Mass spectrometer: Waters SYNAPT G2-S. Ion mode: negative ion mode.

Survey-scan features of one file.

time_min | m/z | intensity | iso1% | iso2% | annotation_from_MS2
3.22 | 445.171 | 2.3e3 | - | - |
3.22 | 289.038 | 2.2e3 | - | - |
3.22 | 299.160 | 2.0e3 | - | - |
3.22 | 285.007 | 1.8e3 | - | - |
3.22 | 303.054 | 1.8e3 | - | - |
3.28 | 229.017 | 1.4e4 | - | - | C9H9O5S-
3.28 | 359.134 | 1.1e4 | 18 | - |
3.28 | 212.002 | 8.1e3 | - | - |
3.28 | 259.028 | 3.5e3 | - | - |
3.28 | 381.117 | 3.3e3 | - | - |
3.28 | 405.120 | 2.1e3 | - | - |
3.28 | 443.191 | 1.8e3 | - | - |
3.36 | 525.232 | 2.3e4 | - | - |
3.36 | 267.135 | 1.7e4 | - | - |
3.36 | 369.118 | 1.1e4 | - | - |
3.36 | 341.123 | 6.5e3 | - | - |
3.36 | 459.089 | 4.5e3 | - | - |
3.36 | 403.160 | 3.7e3 | 26 | - |
3.36 | 233.044 | 2.6e3 | - | - |
3.36 | 297.044 | 2.3e3 | - | - |
3.36 | 201.113 | 2.3e3 | - | - |
3.42 | 363.165 | 2.3e4 | 18 | - |
3.42 | 236.093 | 1.1e4 | - | - |
3.42 | 195.066 | 3.7e3 | - | - |
3.42 | 275.022 | 3.0e3 | - | - |
3.42 | 431.151 | 2.8e3 | - | - |
3.42 | 167.071 | 2.2e3 | - | - |
3.42 | 507.147 | 2.0e3 | - | - |
3.48 | 459.149 | 1.2e4 | - | - |
3.48 | 449.201 | 1.2e4 | - | - |
3.48 | 447.222 | 8.2e3 | - | - |
3.48 | 393.063 | 5.9e3 | - | - |
3.48 | 481.130 | 4.1e3 | - | - |
3.48 | 371.095 | 4.1e3 | - | - |
3.48 | 327.108 | 2.9e3 | - | - |
3.48 | 233.012 | 2.6e3 | - | - |
3.56 | 361.149 | 3.1e4 | 18 | - |
3.56 | 383.132 | 1.1e4 | 17 | - |
3.61 | 197.081 | 2.0e4 | - | - | C10H13O4-
3.61 | 219.064 | 1.2e4 | - | - |
3.61 | 269.151 | 7.3e3 | - | - |
3.61 | 153.092 | 6.0e3 | - | - |
3.61 | 345.155 | 4.3e3 | - | - |
3.61 | 185.082 | 4.2e3 | - | - |
3.61 | 425.180 | 4.2e3 | - | - |
3.61 | 347.170 | 3.8e3 | - | - |
3.61 | 207.064 | 3.7e3 | - | - |
3.61 | 141.092 | 2.9e3 | - | - |
3.61 | 379.102 | 2.4e3 | - | - |
3.69 | 391.102 | 7.0e4 | 19 | - |
3.69 | 413.084 | 2.1e4 | 22 | - |
3.69 | 459.089 | 1.2e4 | - | - |
3.69 | 387.201 | 9.4e3 | - | - |
3.69 | 383.097 | 6.2e3 | - | - |
3.69 | 481.071 | 4.0e3 | - | - |
3.75 | 313.092 | 2.6e4 | - | - |
3.75 | 257.150 | 1.3e4 | - | - |
3.75 | 243.123 | 4.7e3 | - | - |
3.75 | 343.139 | 4.3e3 | - | - |
3.75 | 367.103 | 2.7e3 | - | - |
3.75 | 381.117 | 2.6e3 | - | - |
3.75 | 495.221 | 2.3e3 | - | - |
3.75 | 193.050 | 2.2e3 | - | - |
3.83 | 325.091 | 2.4e4 | - | - | C15H17O8-
3.83 | 385.168 | 9.5e3 | 23 | - |
3.83 | 393.079 | 7.5e3 | - | - |
3.83 | 222.974 | 2.7e3 | - | - |
3.83 | 447.221 | 2.5e3 | 28 | - |
3.89 | 295.028 | 1.8e6 | - | - |
3.89 | 215.071 | 7.9e4 | 13 | - |
3.89 | 169.066 | 7.4e4 | 16 | - | C12H9O-
3.89 | 171.081 | 3.1e4 | 12 | - |
3.89 | 459.149 | 1.3e4 | 22 | - |
3.89 | 317.009 | 1.1e4 | - | - |
3.89 | 384.996 | 1.0e4 | - | - |
3.89 | 273.020 | 9.0e3 | - | - |
3.89 | 445.206 | 8.1e3 | - | - |
3.89 | 481.130 | 3.8e3 | - | - |
3.89 | 363.014 | 3.0e3 | - | - |
3.89 | 452.983 | 2.4e3 | - | - |
3.89 | 473.127 | 2.1e3 | - | - |
3.89 | 377.144 | 1.9e3 | - | - |
3.95 | 229.017 | 1.1e4 | - | - |
3.95 | 457.133 | 5.5e3 | - | - |
3.95 | 399.164 | 5.3e3 | - | - |
3.95 | 479.115 | 2.7e3 | - | - |
3.95 | 289.164 | 2.5e3 | - | - |
3.95 | 149.061 | 2.1e3 | - | - |
3.95 | 453.138 | 1.9e3 | - | - |
4.03 | 391.102 | 1.6e5 | 17 | - |
4.03 | 217.017 | 8.2e4 | - | - | C8H9O5S-
4.03 | 193.035 | 7.8e4 | 6 | - |
4.03 | 425.144 | 5.9e4 | - | - |
4.03 | 175.025 | 2.9e4 | 6 | - |
4.03 | 413.084 | 1.9e4 | 20 | - |
4.03 | 113.024 | 1.8e4 | - | - |
4.03 | 459.089 | 1.6e4 | 20 | - |
4.03 | 273.043 | 1.5e4 | - | - |
4.03 | 137.061 | 8.7e3 | - | - |
4.03 | 359.133 | 5.2e3 | 18 | - |
4.03 | 709.119 | 2.6e3 | - | - |
4.03 | 387.074 | 2.6e3 | - | - |
4.03 | 131.035 | 2.4e3 | - | - |
4.03 | 103.004 | 2.0e3 | - | - |
4.03 | 185.061 | 1.9e3 | - | - |
4.09 | 421.112 | 1.6e4 | - | - |
4.09 | 443.095 | 6.2e3 | - | - |
4.09 | 481.071 | 4.7e3 | - | - |
4.09 | 341.033 | 4.3e3 | - | - |
4.09 | 549.058 | 2.1e3 | - | - |
4.17 | 401.180 | 6.1e3 | 21 | - |
4.17 | 447.092 | 6.0e3 | - | - |
4.17 | 183.103 | 3.8e3 | - | - |
4.17 | 242.996 | 3.2e3 | - | - |
4.17 | 385.149 | 3.0e3 | - | - |
4.17 | 287.150 | 1.8e3 | - | - |
4.22 | 265.107 | 6.2e3 | - | - |
4.22 | 437.107 | 4.2e3 | - | - |
4.22 | 447.185 | 3.2e3 | - | - |
4.22 | 297.043 | 2.9e3 | - | - |
4.22 | 451.122 | 2.2e3 | - | - |
4.22 | 539.247 | 1.9e3 | 28 | - |
4.22 | 375.165 | 1.8e3 | - | - |
4.30 | 187.097 | 1.2e5 | - | - | C9H15O4-
4.30 | 209.079 | 5.0e4 | - | - | C9H14NaO4-
4.30 | 507.147 | 2.5e4 | - | - |
4.30 | 277.067 | 4.7e3 | - | - |
4.30 | 346.158 | 4.2e3 | - | - |
4.30 | 525.232 | 2.4e3 | - | - |
4.30 | 407.128 | 1.9e3 | - | - |
4.36 | 259.027 | 7.4e3 | - | - | C10H11O6S-
4.36 | 541.262 | 5.2e3 | - | - |
4.36 | 449.201 | 3.0e3 | 28 | - |
4.36 | 396.111 | 2.9e3 | - | - |
4.36 | 425.145 | 2.6e3 | - | - |
4.36 | 283.027 | 2.4e3 | - | - |
4.42 | 527.248 | 5.0e4 | - | - |
4.42 | 385.185 | 6.4e3 | 22 | 26 |
4.42 | 373.149 | 3.1e3 | - | - |
4.42 | 112.986 | 2.4e3 | - | - |
4.42 | 431.190 | 1.9e3 | - | - |
4.50 | 495.222 | 1.3e5 | - | - |
4.50 | 319.191 | 2.2e4 | - | - |
4.50 | 563.208 | 1.9e4 | - | - |
4.50 | 243.123 | 5.8e3 | - | - |
4.50 | 183.102 | 2.1e3 | - | - |
4.50 | 455.190 | 2.0e3 | - | - |
4.50 | 389.144 | 1.9e3 | - | - |
4.50 | 377.180 | 1.9e3 | - | - |
4.56 | 269.150 | 8.0e5 | 11 | 1 | C13H21N2O4-
4.56 | 337.137 | 2.4e4 | - | - | C14H22N2NaO6-
4.56 | 145.062 | 1.3e4 | - | - |
4.56 | 361.148 | 5.7e3 | - | - |
4.64 | 345.155 | 1.5e6 | 14 | 2 | C16H25O8-
4.64 | 405.175 | 1.3e5 | 17 | - |
4.64 | 413.141 | 7.1e4 | 14 | 3 | C17H26NaO10-
4.64 | 485.164 | 2.6e4 | - | - |
4.64 | 427.157 | 1.2e4 | - | - |
4.64 | 481.128 | 6.8e3 | - | - |
4.64 | 325.038 | 6.0e3 | - | - |
4.64 | 445.206 | 3.6e3 | 36 | - |
4.64 | 429.109 | 3.1e3 | - | - |
4.64 | 507.146 | 3.0e3 | - | - |
4.64 | 361.185 | 3.0e3 | - | - |
4.64 | 327.144 | 1.9e3 | - | - |
4.70 | 201.022 | 1.1e4 | - | - | C8H9O4S-
4.70 | 425.144 | 6.6e3 | - | - |
4.70 | 383.152 | 4.4e3 | - | - |
4.78 | 509.237 | 1.4e4 | - | - |
4.78 | 217.017 | 9.4e3 | - | - | C8H9O5S-
4.78 | 269.139 | 4.6e3 | - | - |
4.78 | 577.224 | 3.5e3 | - | - |
4.78 | 333.207 | 2.7e3 | - | - |
4.78 | 273.170 | 2.2e3 | - | - |
4.83 | 267.123 | 3.7e3 | - | - |
4.83 | 399.183 | 3.5e3 | - | - |
4.83 | 363.165 | 2.9e3 | - | - |
4.83 | 521.186 | 2.4e3 | - | - |
4.89 | 345.154 | 1.5e6 | 14 | - | C16H25O8-
4.89 | 413.141 | 7.9e4 | 17 | - | C17H26NaO10-
4.89 | 389.090 | 6.0e4 | - | - |
4.89 | 481.128 | 8.5e3 | - | - |
4.89 | 429.194 | 6.5e3 | - | - |
4.89 | 445.078 | 4.2e3 | 34 | - |
4.89 | 444.071 | 3.9e3 | - | - |
4.89 | 549.115 | 3.5e3 | - | - |
4.89 | 403.112 | 3.1e3 | - | - |
4.89 | 433.111 | 2.3e3 | - | - |
4.89 | 383.169 | 2.2e3 | - | - |
5.03 | 398.127 | 4.4e3 | - | - |
5.03 | 543.279 | 3.8e3 | - | - |
5.03 | 387.201 | 2.8e3 | 14 | - |
5.11 | 513.232 | 5.6e3 | - | - |
5.11 | 174.956 | 3.3e3 | - | - |
5.11 | 185.118 | 2.8e3 | - | - |
5.17 | 345.155 | 1.2e5 | 15 | - |
5.17 | 413.142 | 1.6e4 | 17 | - |
5.17 | 425.180 | 9.9e3 | 23 | - |
5.17 | 243.123 | 9.7e3 | - | - |
5.17 | 229.017 | 5.6e3 | - | - |
